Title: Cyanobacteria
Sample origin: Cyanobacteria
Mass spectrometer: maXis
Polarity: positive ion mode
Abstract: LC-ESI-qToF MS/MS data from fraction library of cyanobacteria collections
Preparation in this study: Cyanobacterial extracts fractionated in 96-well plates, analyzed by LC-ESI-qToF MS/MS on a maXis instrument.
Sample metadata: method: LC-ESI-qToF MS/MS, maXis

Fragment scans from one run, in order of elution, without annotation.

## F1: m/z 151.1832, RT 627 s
105.059 7
106.065 5
116.970 6
120.082 10
122.080 6
122.098 7
131.065 5
134.094 38
134.118 8
135.103 100
136.107 11
148.110 10
149.111 5

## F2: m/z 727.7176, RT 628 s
158.961 70
186.101 47
226.948 89
256.963 39
307.223 40
308.220 81
338.265 39
354.902 53
399.270 42
430.922 42
456.836 40
522.241 44
524.823 100
559.991 41
592.818 97
658.349 69
664.929 40
685.422 42
694.902 42
725.482 55
725.501 46
727.725 64

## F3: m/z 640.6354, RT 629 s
264.266 76
265.959 89
269.986 71
300.282 69
309.026 73
362.919 71
365.352 84
392.852 69
403.171 73
429.218 69
432.907 75
436.878 78
464.832 89
501.838 73
509.947 84
552.324 71
568.508 75
621.584 76
636.870 95
637.287 98
637.386 100
638.390 69

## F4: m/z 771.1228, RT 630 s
158.966 24
226.951 96
265.960 19
290.185 18
295.004 15
295.954 15
306.215 23
320.869 25
325.056 15
336.954 16
346.838 20
353.922 18
362.928 33
396.882 19
430.910 63
498.898 100
566.887 99
634.882 47
638.781 20
702.867 29
704.631 16
769.442 23

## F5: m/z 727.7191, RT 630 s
122.098 60
132.995 55
158.963 100
198.998 60
217.035 52
226.952 71
271.106 63
297.089 53
297.291 57
307.217 57
309.122 61
320.863 100
322.869 56
441.264 56
447.308 61
480.540 63
536.778 57
594.939 54
675.951 57
685.440 64
725.239 62
725.435 71

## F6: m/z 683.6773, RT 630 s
67.038 44
158.963 100
174.934 56
226.945 87
227.955 52
253.141 63
294.939 42
311.295 47
401.960 46
430.924 55
471.416 45
477.970 59
481.247 42
534.605 42
612.410 68
613.352 92
615.881 44
617.857 54
636.286 44
665.650 45
680.334 44
681.076 43

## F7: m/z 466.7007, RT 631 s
130.988 34
158.964 40
172.120 41
219.088 44
226.952 75
233.993 36
265.957 100
275.012 45
283.168 44
328.996 32
368.941 37
374.349 52
427.273 32
463.269 66
463.298 33
463.790 68
464.259 41

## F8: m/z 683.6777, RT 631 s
155.066 39
158.962 55
226.950 100
227.955 41
233.184 35
243.936 40
256.970 43
264.934 44
305.974 39
307.218 43
365.821 35
393.820 42
417.162 48
526.808 35
605.903 40
611.071 35
613.340 47
618.941 47
646.560 42
680.349 35
681.415 40
681.455 45

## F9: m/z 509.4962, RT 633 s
121.108 16
156.949 23
158.963 19
200.953 19
226.959 31
249.794 18
306.891 19
307.240 25
308.897 20
327.197 18
384.178 18
415.502 18
428.286 22
438.169 20
468.822 21
469.327 16
471.095 20
492.541 16
502.932 18
507.184 19
507.328 100
507.803 34

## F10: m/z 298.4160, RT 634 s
80.957 73
157.084 75
184.886 100
220.941 65
250.117 76
251.157 80
252.873 58
283.169 96
296.307 69

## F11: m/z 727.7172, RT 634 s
113.055 24
121.104 34
131.102 27
252.882 25
307.221 100
308.221 47
320.868 30
321.878 26
325.059 26
330.248 24
335.166 26
335.209 27
340.927 26
352.870 24
369.207 24
407.004 26
441.295 53
520.901 31
616.817 33
626.994 28
658.366 29
685.450 45

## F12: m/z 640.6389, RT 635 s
122.095 41
200.105 49
200.863 37
217.151 39
226.948 100
265.251 36
265.966 37
282.279 50
296.924 39
309.131 39
438.060 33
447.231 36
498.911 42
507.145 39
570.309 68
573.262 37
603.361 33
607.396 41
636.665 42
638.328 53
638.394 43
638.433 34

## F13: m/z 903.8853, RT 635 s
204.090 10
218.911 10
226.951 100
256.119 9
294.939 12
362.920 31
373.936 10
429.095 11
430.910 14
442.297 9
454.849 10
467.242 11
498.902 35
544.920 11
566.885 14
598.763 10
634.868 23
702.863 17
703.853 10
770.849 18
772.872 11
824.979 9

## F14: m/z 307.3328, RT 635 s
99.043 8
150.021 7
174.020 10
189.989 7
210.192 10
217.072 8
235.865 7
239.152 9
305.097 8
305.158 100
307.333 10

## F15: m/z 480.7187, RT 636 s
129.988 44
177.109 36
191.032 33
201.057 33
228.237 75
229.236 29
256.265 94
256.300 52
258.282 46
280.892 35
283.171 30
303.147 33
321.674 29
327.330 34
411.230 44
428.205 41
441.296 100
441.360 34
442.870 38
476.126 30
478.164 74
478.787 36

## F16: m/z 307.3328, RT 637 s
92.058 7
151.967 7
158.964 5
174.911 7
238.914 7
305.158 100
305.251 7

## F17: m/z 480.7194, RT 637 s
97.063 15
142.935 14
178.122 19
199.124 14
209.036 14
228.235 33
242.276 14
243.296 15
256.269 15
270.304 14
275.118 14
283.171 14
284.291 14
284.338 20
326.352 14
411.214 15
416.947 17
441.294 100
442.301 41
446.761 15
448.162 14
478.268 19

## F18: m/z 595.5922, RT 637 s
158.961 76
175.116 58
185.887 50
226.950 82
257.969 53
283.262 46
294.937 63
312.323 51
320.862 47
362.934 100
414.780 55
497.246 58
513.256 55
524.358 50
525.293 100
526.771 70
536.520 66
554.371 49
558.576 47
592.534 48
592.651 52
593.425 50

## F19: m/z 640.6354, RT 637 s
188.976 54
223.084 54
226.950 99
227.964 58
256.234 53
283.264 63
287.153 75
294.942 51
311.304 54
337.004 58
401.935 100
470.949 61
485.284 59
514.893 62
521.329 52
530.802 57
541.244 63
569.310 69
571.329 61
586.274 56
592.829 73
638.897 62

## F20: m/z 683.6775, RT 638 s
173.128 35
197.133 32
226.951 100
243.128 34
252.872 57
262.250 35
282.268 38
315.195 35
405.188 34
425.226 33
446.297 37
470.158 39
514.735 33
584.367 38
613.340 47
640.263 74
641.269 71
642.263 82
663.427 35
679.455 35
680.508 37
681.439 40

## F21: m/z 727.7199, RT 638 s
133.059 12
215.083 12
226.948 24
232.913 17
248.239 13
252.875 14
307.222 100
308.221 28
308.883 20
309.229 19
421.929 14
441.295 14
442.301 17
443.315 14
592.974 13
595.855 12
657.377 18
660.802 14
685.411 14
686.449 16
694.924 12
725.480 14

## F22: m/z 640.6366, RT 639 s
122.095 65
135.079 56
158.962 57
199.093 55
205.109 57
239.149 66
255.233 61
265.954 60
283.266 100
294.945 61
295.184 52
342.081 63
433.885 54
437.993 56
447.909 59
470.141 57
482.319 61
547.799 56
569.308 94
620.609 68
636.148 57
638.385 66

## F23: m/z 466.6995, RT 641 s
122.091 22
129.986 25
166.096 23
188.098 25
197.969 25
199.090 21
226.955 25
241.276 23
252.878 22
265.958 69
279.895 50
283.181 22
315.174 24
399.195 30
419.312 28
425.250 27
427.283 35
432.258 31
463.294 30
463.773 100
464.296 71
464.781 23

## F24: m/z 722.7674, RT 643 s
133.086 11
175.959 11
210.992 11
221.139 11
226.949 23
242.922 16
307.224 100
308.227 18
310.827 14
311.929 11
371.241 12
415.226 11
441.295 63
442.294 16
459.227 10
657.362 17
658.369 12
685.437 15
689.423 12
718.820 34
719.817 19
720.807 20

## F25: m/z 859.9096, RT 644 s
226.949 3
431.110 2
441.298 100
442.301 38
443.301 5
444.307 4
459.318 4
728.819 2
857.525 2

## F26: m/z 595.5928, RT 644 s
133.028 42
139.070 37
171.059 36
173.079 35
191.039 44
226.952 100
233.172 41
252.883 51
316.197 43
340.374 37
366.827 40
388.856 60
402.814 50
456.835 42
481.265 44
482.750 39
525.291 48
536.586 36
564.306 41
592.821 39
593.350 58
593.443 47

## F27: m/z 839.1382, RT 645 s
158.964 16
226.950 100
227.955 10
265.964 12
333.904 9
362.924 38
367.033 9
420.351 8
421.243 18
430.906 20
441.290 10
471.123 9
566.895 20
634.885 23
702.866 32
703.866 13
739.871 9
741.875 9
770.859 16
771.497 16
772.498 13
835.455 11

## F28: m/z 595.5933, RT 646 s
155.073 45
174.078 67
184.887 69
201.030 36
201.089 40
237.227 43
253.884 37
319.225 34
362.931 45
363.827 39
388.850 40
388.896 53
430.912 52
456.834 63
457.830 37
509.273 40
525.288 45
526.293 100
574.403 42
592.632 34
593.271 41
593.361 64

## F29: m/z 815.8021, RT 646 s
158.962 57
200.955 49
226.952 64
268.982 47
272.921 45
289.918 46
320.859 39
334.286 44
336.954 48
362.935 72
398.238 82
399.207 43
401.234 50
430.911 100
441.288 70
442.328 46
443.303 46
472.908 48
474.930 97
653.317 40
755.665 40
812.571 54

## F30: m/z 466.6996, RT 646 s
149.026 52
157.119 41
225.738 41
226.951 72
261.886 58
265.967 96
268.098 70
275.154 42
282.312 44
311.000 42
312.078 100
314.085 49
329.177 45
345.066 50
376.999 43
419.324 42
423.268 48
424.198 49
430.078 42
463.290 91
463.780 95
464.273 58

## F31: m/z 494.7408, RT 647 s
116.056 11
151.100 11
158.960 18
166.132 12
177.112 13
226.951 100
307.221 12
335.855 11
343.105 14
357.145 13
362.927 22
389.237 14
429.198 15
453.785 14
454.256 11
457.135 11
457.344 12
463.282 13
463.781 15
478.498 11
492.295 28
492.546 15

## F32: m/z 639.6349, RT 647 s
158.963 75
172.117 67
219.144 70
221.089 73
231.053 75
233.117 70
242.849 81
276.121 75
290.151 80
301.104 73
314.001 94
342.063 78
354.370 72
356.828 77
363.921 100
504.932 73
569.324 81
570.308 81
573.424 72
609.526 69
632.466 70
637.477 81

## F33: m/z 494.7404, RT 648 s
90.975 14
121.009 14
158.964 31
169.923 21
226.950 100
231.095 16
259.104 16
259.793 18
294.938 16
308.227 15
395.146 16
427.320 17
455.310 16
463.285 26
463.773 25
471.254 14
471.805 20
483.237 16
491.307 14
492.200 16
492.546 36
493.219 18

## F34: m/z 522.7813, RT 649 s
158.964 53
183.173 51
184.887 69
185.889 42
188.101 58
252.871 49
258.998 41
270.310 45
279.197 51
281.927 40
283.258 42
318.929 57
320.863 93
321.872 43
396.163 48
456.837 51
466.717 51
473.832 49
480.505 100
520.579 75
521.180 55
521.254 40

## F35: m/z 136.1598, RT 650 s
107.075 11
120.079 12
121.088 100
122.089 7
134.071 12

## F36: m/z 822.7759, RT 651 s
129.995 64
151.972 47
158.963 100
159.964 48
165.126 44
226.951 93
229.139 47
265.965 54
282.024 45
341.122 48
345.239 49
349.005 58
375.932 53
380.956 46
386.147 62
401.257 51
441.277 46
503.584 51
536.597 65
751.538 46
751.778 50
817.430 50

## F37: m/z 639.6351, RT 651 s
186.134 62
205.075 54
220.173 52
221.148 56
226.950 100
232.980 56
242.925 73
252.262 62
264.267 79
311.290 59
362.768 63
414.776 68
430.920 66
441.297 56
483.203 69
494.583 72
524.148 82
569.316 61
580.396 54
592.785 54
594.108 77
595.573 69

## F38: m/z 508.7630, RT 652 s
127.031 29
171.059 34
230.926 33
256.297 33
269.336 31
284.334 30
303.941 30
304.969 27
311.209 31
318.798 27
326.308 36
348.797 28
363.799 31
376.742 30
426.199 28
437.226 29
441.298 100
442.304 69
464.514 52
489.296 31
491.438 48
505.510 37

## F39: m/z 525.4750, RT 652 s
108.081 19
158.962 12
184.894 11
206.096 13
210.114 11
226.955 13
271.312 11
284.331 11
320.869 12
338.115 12
388.849 22
401.141 12
477.960 12
480.509 15
481.516 13
482.372 12
506.552 11
518.321 12
522.597 100
523.372 12
523.410 19
523.599 83

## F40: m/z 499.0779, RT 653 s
139.074 8
158.963 21
184.890 9
226.950 100
227.957 8
252.875 9
294.937 16
295.020 10
296.009 12
315.166 21
320.865 11
362.892 9
362.923 28
401.260 9
430.906 8
435.303 8
455.315 17
463.270 9
463.773 9
485.343 9
496.574 18
497.337 10

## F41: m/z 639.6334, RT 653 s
158.965 64
226.954 65
256.969 73
283.257 88
284.263 64
299.036 60
301.166 66
325.062 65
336.806 58
338.917 57
369.180 57
373.171 73
375.191 56
377.217 79
401.964 64
431.916 57
443.314 64
569.312 100
573.281 60
573.481 62
606.910 58
636.417 75

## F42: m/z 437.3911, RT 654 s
184.886 50
190.903 54
212.231 55
214.250 69
226.952 68
233.901 56
260.066 58
284.958 46
291.875 46
320.862 100
320.908 46
322.321 55
347.164 62
367.074 56
367.261 46
368.982 60
371.152 97
388.844 49
394.874 47
434.362 49
434.395 51
435.245 72

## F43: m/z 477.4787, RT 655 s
135.003 79
149.014 40
171.040 37
207.876 38
228.234 50
242.090 47
256.253 42
265.160 38
300.969 48
309.758 37
356.824 42
360.879 38
383.313 40
388.138 41
405.308 48
411.206 50
418.430 43
433.322 54
437.273 44
441.290 100
474.323 50
477.485 39

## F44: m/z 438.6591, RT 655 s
214.254 74
226.958 84
227.129 67
256.922 67
269.238 62
301.169 72
311.125 66
315.157 100
333.049 61
337.804 72
373.198 66
393.203 61
399.313 74
407.418 67
429.511 69
436.180 71
436.400 62
436.483 75

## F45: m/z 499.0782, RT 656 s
90.975 8
158.962 9
175.009 7
226.951 100
227.066 7
228.953 8
294.936 11
319.135 7
320.860 7
362.926 29
363.939 11
364.938 7
406.470 9
430.916 14
431.928 7
455.318 10
456.311 18
464.288 7
476.982 9
495.574 8
496.332 7
497.362 7

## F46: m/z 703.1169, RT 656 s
158.020 10
158.965 38
178.999 9
226.057 8
226.950 100
227.955 24
242.920 8
267.169 8
300.820 9
301.148 11
328.054 9
337.022 9
337.965 10
362.929 33
363.943 9
401.934 8
430.912 62
469.930 8
498.901 12
563.829 13
566.887 10
701.394 15

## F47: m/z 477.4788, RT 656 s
135.003 69
149.026 77
158.962 62
242.277 77
253.061 67
256.253 61
266.100 69
270.317 66
271.115 61
305.125 62
307.222 66
335.231 62
388.742 72
394.783 93
419.762 77
431.162 62
441.283 75
441.757 66
445.272 61
459.268 90
459.293 100
474.470 69

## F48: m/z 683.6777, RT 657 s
129.992 77
147.110 73
200.952 91
216.093 81
226.949 67
227.014 97
298.911 84
306.140 75
397.236 70
420.895 67
468.151 69
482.930 67
550.525 69
578.211 66
600.344 67
613.330 75
614.335 100
641.291 81
641.820 66
651.498 77
680.989 81
681.422 92

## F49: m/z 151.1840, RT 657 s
91.053 7
101.906 9
120.078 14
120.153 7
121.075 11
122.112 11
123.064 9
132.981 9
134.095 40
135.103 100
136.107 34
148.108 7
149.115 10

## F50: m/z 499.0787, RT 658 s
158.962 14
175.044 5
226.951 100
228.957 6
265.954 8
294.939 8
307.231 4
320.889 4
330.172 5
342.143 5
362.925 40
373.190 6
381.931 5
388.862 5
395.225 5
430.913 7
455.310 25
456.317 13
496.355 7
496.571 9
497.273 9
497.540 6

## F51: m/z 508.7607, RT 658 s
158.964 22
162.945 21
216.091 18
243.115 17
243.283 16
243.938 24
252.875 18
254.284 20
256.266 26
265.964 22
268.305 16
307.214 15
336.803 18
381.177 16
399.184 18
437.239 18
441.299 100
441.347 32
442.318 18
442.857 16
481.515 15
506.109 14

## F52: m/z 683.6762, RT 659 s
129.991 59
132.986 47
172.989 44
216.914 43
217.089 63
226.953 69
243.112 48
247.177 74
253.102 53
255.942 58
265.954 51
343.020 44
402.840 49
414.103 44
417.242 51
520.769 45
566.885 45
595.835 48
634.919 61
670.167 43
681.424 100
681.503 83

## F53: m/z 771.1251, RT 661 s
54.970 13
109.086 13
158.959 26
226.950 100
256.956 12
257.128 14
265.166 14
265.962 18
267.973 14
362.927 28
427.896 15
430.912 54
486.799 13
498.900 55
499.893 14
566.889 39
566.948 13
567.894 12
634.873 23
702.417 12
728.535 12
769.481 22

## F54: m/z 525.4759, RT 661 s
108.081 8
185.041 9
203.102 16
226.950 14
254.285 9
257.081 15
275.110 10
275.163 11
284.166 10
299.352 9
312.326 11
320.867 15
327.207 12
348.254 8
368.661 12
396.948 8
455.315 25
456.276 10
456.311 23
457.288 8
522.595 100
523.598 62

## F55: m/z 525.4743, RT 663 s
103.077 11
108.081 9
122.093 9
133.100 9
184.891 22
226.936 10
258.151 9
271.317 12
307.252 10
320.864 17
346.260 10
371.934 12
388.858 20
455.311 19
456.327 22
464.511 10
480.511 17
507.403 11
518.316 11
522.592 100
522.914 10
523.600 61

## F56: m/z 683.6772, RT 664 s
107.967 59
156.140 56
158.963 86
163.107 59
183.095 48
214.136 54
243.946 80
262.255 58
265.957 53
268.136 57
284.266 49
294.939 53
380.066 48
411.673 52
419.240 58
430.100 47
433.176 49
613.328 98
663.456 48
665.667 54
681.403 100
681.462 63

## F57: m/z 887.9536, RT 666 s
226.954 42
227.951 9
269.956 10
308.005 10
329.171 10
331.304 9
333.208 10
343.960 12
352.801 10
362.850 9
362.925 23
438.499 13
439.502 13
455.311 100
456.316 44
458.283 8
469.330 9
494.568 8
651.138 9
771.979 9
815.523 10
864.895 9

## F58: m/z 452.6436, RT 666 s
102.087 41
158.964 61
162.942 49
191.103 47
228.228 100
244.077 46
248.129 74
255.132 53
256.268 53
257.214 40
257.275 44
284.286 49
385.140 41
393.214 48
420.332 44
428.818 54
430.798 61
450.264 71
450.510 39

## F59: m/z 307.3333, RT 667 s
123.113 5
135.003 5
172.101 5
263.995 4
304.986 4
305.158 100
305.203 10

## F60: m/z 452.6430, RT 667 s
200.860 30
228.239 100
228.958 30
242.288 33
249.944 25
256.265 33
275.255 25
340.945 30
366.144 37
385.141 34
385.243 33
394.211 21
412.279 27
422.469 28
425.258 31
428.662 27

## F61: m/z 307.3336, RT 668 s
163.112 4
165.016 4
175.029 5
191.082 4
196.998 4
220.051 5
276.270 5
286.882 6
305.156 100

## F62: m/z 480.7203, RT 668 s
183.103 21
187.063 23
197.012 43
226.952 43
228.266 25
232.151 29
243.938 22
257.090 24
273.163 22
278.090 48
312.086 24
314.082 43
321.852 33
345.020 30
397.142 20
409.182 26
436.358 25
441.297 100
442.304 25
443.305 25
453.484 22
478.337 23

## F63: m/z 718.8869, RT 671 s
158.966 76
175.941 40
184.886 37
226.957 100
243.278 47
243.942 49
269.984 37
299.119 36
320.866 40
362.928 60
382.021 38
430.917 66
447.901 34
514.872 38
515.906 36
543.186 35
652.543 39
662.302 34
702.845 36
705.486 38
714.542 35
715.422 53
